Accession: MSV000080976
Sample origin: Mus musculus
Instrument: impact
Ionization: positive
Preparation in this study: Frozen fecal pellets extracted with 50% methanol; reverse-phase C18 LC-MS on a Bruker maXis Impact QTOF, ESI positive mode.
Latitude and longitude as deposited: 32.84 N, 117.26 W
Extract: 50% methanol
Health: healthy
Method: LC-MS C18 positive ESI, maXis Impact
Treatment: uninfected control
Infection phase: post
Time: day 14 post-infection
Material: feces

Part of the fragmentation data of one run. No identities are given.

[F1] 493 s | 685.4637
TOP (over 50%) at m/z 117.094	175.136	233.176	103.044	87.047.
HIGH (20 to 50%) at m/z 157.125	108.089	313.202	99.085	651.395	186.129	419.228	656.941	389.251	477.266	115.080	176.140	535.308	137.107	447.294	420.226	656.445.

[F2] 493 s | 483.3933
TOP (over 50%) at m/z 321.278	481.366.
HIGH (20 to 50%) at m/z 453.371.
MID (5 to 20%) at m/z 322.278	187.038	481.260	454.372	274.097.

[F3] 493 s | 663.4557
TOP (over 50%) at m/z 117.094	175.137	108.088	87.048	157.126	103.043	233.177.
HIGH (20 to 50%) at m/z 137.111	115.078	99.084	491.283	634.422	661.468	433.238	375.200	661.427	607.363	447.297	389.252	205.109	331.214	429.286.

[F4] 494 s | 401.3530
TOP (over 50%) at m/z 109.068	97.068.
HIGH (20 to 50%) at m/z 383.333.
MID (5 to 20%) at m/z 123.084	299.240	147.119	177.130	149.135	135.119	95.089	161.135	109.105	133.104	365.321	121.105	81.074	110.072	384.335	159.120	107.089	119.088	123.120.

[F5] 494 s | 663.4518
TOP (over 50%) at m/z 117.094	175.134.
HIGH (20 to 50%) at m/z 115.078	375.199	661.463	233.174	108.089	634.923	634.427	99.084	87.048	607.363	157.126	157.109.
MID (5 to 20%) at m/z 660.453	549.323	491.284	103.044	133.089	313.204	389.251	255.154.

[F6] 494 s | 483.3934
TOP (over 50%) at m/z 481.366.
HIGH (20 to 50%) at m/z 321.278.
MID (5 to 20%) at m/z 187.038	481.266	453.375.
LOW (up to 5%) at m/z 454.380.

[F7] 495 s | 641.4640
TOP (over 50%) at m/z 117.094	87.048	108.088	175.135	115.079	157.125.
HIGH (20 to 50%) at m/z 581.719	612.410	233.177	612.912	581.381	103.040	389.255	99.085.
MID (5 to 20%) at m/z 447.257	309.223	605.896	79.069	447.289	582.052.

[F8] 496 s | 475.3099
TOP (over 50%) at m/z 363.174	307.112	251.049.
MID (5 to 20%) at m/z 364.176	252.053	308.114	419.231	147.122.
LOW (up to 5%) at m/z 165.097	472.334.

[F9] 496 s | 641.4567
TOP (over 50%) at m/z 117.093	175.138	87.048	612.414.
HIGH (20 to 50%) at m/z 233.177	157.125	115.082	108.088	612.915	581.382	581.718	99.085	389.255	505.331	137.107	389.220	118.097	621.374.
MID (5 to 20%) at m/z 133.091	419.273	447.298	313.198.

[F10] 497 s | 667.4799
TOP (over 50%) at m/z 663.935	664.435.
HIGH (20 to 50%) at m/z 664.935.
MID (5 to 20%) at m/z 117.094	665.430	175.137	405.252	637.412	665.484	131.072	634.420	233.175	133.091	521.334	663.428	463.291.
LOW (up to 5%) at m/z 157.125	665.089	665.924	347.204	99.084	191.128.

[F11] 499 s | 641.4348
TOP (over 50%) at m/z 117.094	612.416	612.918	389.214.
HIGH (20 to 50%) at m/z 175.138	613.424	505.303	313.201	186.126	233.176	447.264	99.081	115.078	447.299	117.060	87.048	331.212	563.341	603.403.
MID (5 to 20%) at m/z 157.107	331.180	371.238.

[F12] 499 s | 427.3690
TOP (over 50%) at m/z 165.094.
MID (5 to 20%) at m/z 191.109	149.100	177.094	205.126	166.097	163.113	219.140	203.109	137.099	189.094.
LOW (up to 5%) at m/z 231.144	201.130	175.116	247.097	95.092	173.099	97.105	204.117	119.090	83.090	151.079.

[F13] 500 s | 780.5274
TOP (over 50%) at m/z 117.095	175.137.
HIGH (20 to 50%) at m/z 157.126	99.084	108.089	233.177	115.078	186.127	87.047	389.251	137.110	447.291.
MID (5 to 20%) at m/z 755.470	697.445	255.160	157.110	313.201	291.222	725.425	435.215	215.167	103.042.

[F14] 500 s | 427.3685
TOP (over 50%) at m/z 165.094.
MID (5 to 20%) at m/z 205.125	191.110	149.098	177.094	166.097	203.109	163.115	137.099	189.093.
LOW (up to 5%) at m/z 219.141	135.084	175.113	163.079	69.074	217.124	201.129	203.145	159.121	177.129	189.128	139.079.

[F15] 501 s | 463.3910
TOP (over 50%) at m/z 165.094.
HIGH (20 to 50%) at m/z 427.358.
MID (5 to 20%) at m/z 205.125	177.093	149.099	166.097	191.110	203.110	163.115	428.361	219.140	231.141	175.113.
LOW (up to 5%) at m/z 137.100	203.147	189.094	109.105	206.127	83.089	399.331	217.127	149.135.

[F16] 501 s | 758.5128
TOP (over 50%) at m/z 117.094	175.135.
HIGH (20 to 50%) at m/z 233.178	186.128	133.089	157.107	157.126.
MID (5 to 20%) at m/z 447.291	389.252	313.203	108.088	623.367	739.446	99.083	449.233	87.048	137.110	215.149	115.078	729.989	331.207	103.042.

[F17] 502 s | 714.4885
TOP (over 50%) at m/z 108.089	117.095	175.135.
HIGH (20 to 50%) at m/z 157.123	233.179	103.042	115.079	87.047	99.084	535.309	313.201	709.444	651.390	685.464	477.271	419.227.
MID (5 to 20%) at m/z 361.181	505.333	593.348	389.252	133.089	172.095.

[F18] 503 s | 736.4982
TOP (over 50%) at m/z 117.094	175.135.
HIGH (20 to 50%) at m/z 389.250	447.289	108.089	233.176	99.084	157.124	157.106	505.334	331.207	438.796	563.377	525.349	87.047	695.413	133.089	467.304	186.129.
MID (5 to 20%) at m/z 679.457	707.474	131.072.

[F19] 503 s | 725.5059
TOP (over 50%) at m/z 117.093	175.136.
HIGH (20 to 50%) at m/z 723.800	99.084	115.078	108.089	723.464	103.043	637.378	157.124	233.177	405.213	87.048	722.469	695.419	521.292	579.332	463.253	137.109	347.169	291.215.
MID (5 to 20%) at m/z 722.969.

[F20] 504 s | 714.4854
TOP (over 50%) at m/z 117.094	175.134	233.176.
HIGH (20 to 50%) at m/z 87.048	157.126	115.079	419.229	447.298	103.042	186.127	108.090	535.309	709.438	313.204	137.109	389.253	157.107	131.074	99.083	361.183	651.392	685.464.

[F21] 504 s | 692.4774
TOP (over 50%) at m/z 117.094	99.084	175.135	87.048	103.042	433.241	663.452.
HIGH (20 to 50%) at m/z 233.179	375.196	157.126	115.077	607.363	108.089	491.287	137.110	549.325	389.252	166.131	159.144	186.127	157.106.
MID (5 to 20%) at m/z 101.099.

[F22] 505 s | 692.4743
TOP (over 50%) at m/z 117.094	175.136.
HIGH (20 to 50%) at m/z 103.043	663.454	157.127	108.090	233.178	87.049	549.327	447.290	99.083	433.241	491.282	389.254	115.079	607.362	375.197	137.109	186.128.
MID (5 to 20%) at m/z 157.107	161.083	313.196.

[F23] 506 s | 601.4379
TOP (over 50%) at m/z 505.334	389.251	447.293	117.094	175.136.
HIGH (20 to 50%) at m/z 563.381	313.202	331.212	506.335	255.157	233.176	448.297	157.108	371.242	157.124	599.375.
MID (5 to 20%) at m/z 87.048	503.317	99.085	115.081	390.254	564.380.

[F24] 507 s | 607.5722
TOP (over 50%) at m/z 369.353.
HIGH (20 to 50%) at m/z 370.358.
MID (5 to 20%) at m/z 285.260	189.166	149.136	257.228	203.182	205.197	135.120	163.151	243.212	109.105	123.120	217.198	179.181	137.136	259.244	191.181	175.150	177.166	121.104	273.262.

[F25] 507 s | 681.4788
TOP (over 50%) at m/z 679.444	679.774.
HIGH (20 to 50%) at m/z 117.094	433.242	157.126	549.327	175.132	491.284	678.416	115.078	607.362	103.042	87.048.
MID (5 to 20%) at m/z 665.407	133.089	161.083	233.176	677.928	99.085	186.125	108.090	550.324.

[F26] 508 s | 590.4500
TOP (over 50%) at m/z 587.049	587.386.
HIGH (20 to 50%) at m/z 117.095	108.089	587.718.
MID (5 to 20%) at m/z 99.084	586.719	87.049	175.137	115.078	157.126	343.168	447.298	133.087	481.261	389.256	371.244	89.065	588.374	505.340	177.112	539.302.

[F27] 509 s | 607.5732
TOP (over 50%) at m/z 369.353.
HIGH (20 to 50%) at m/z 370.358.
MID (5 to 20%) at m/z 257.228	189.166	179.182	203.182	243.212	285.261	205.197	149.135	135.120	161.136	163.151	109.105	217.199	175.152	229.196	123.120	137.136	233.229	215.183	95.089.

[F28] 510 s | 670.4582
TOP (over 50%) at m/z 117.094	641.436	175.136	641.935.
HIGH (20 to 50%) at m/z 389.252	621.394	505.299	157.126	447.250	59.054	593.390	610.067	563.343	642.449	99.083	313.202	447.294	505.338	419.269	233.176	132.106	331.172.

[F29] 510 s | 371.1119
TOP (over 50%) at m/z 285.011	299.061.
HIGH (20 to 50%) at m/z 267.001	73.051	286.015.
MID (5 to 20%) at m/z 268.982	303.019	369.349	149.136	283.032	161.136	281.054	123.122	147.120	287.008	300.062	167.058	91.060	109.107	135.122	355.072	133.106.

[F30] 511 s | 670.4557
TOP (over 50%) at m/z 117.093	175.135	641.437	115.078	610.077.
HIGH (20 to 50%) at m/z 389.249	447.257	87.048	641.937	447.297	389.215	505.333	642.432	186.126	133.088	331.178	621.393	419.270	563.369	651.425	505.302	477.305.
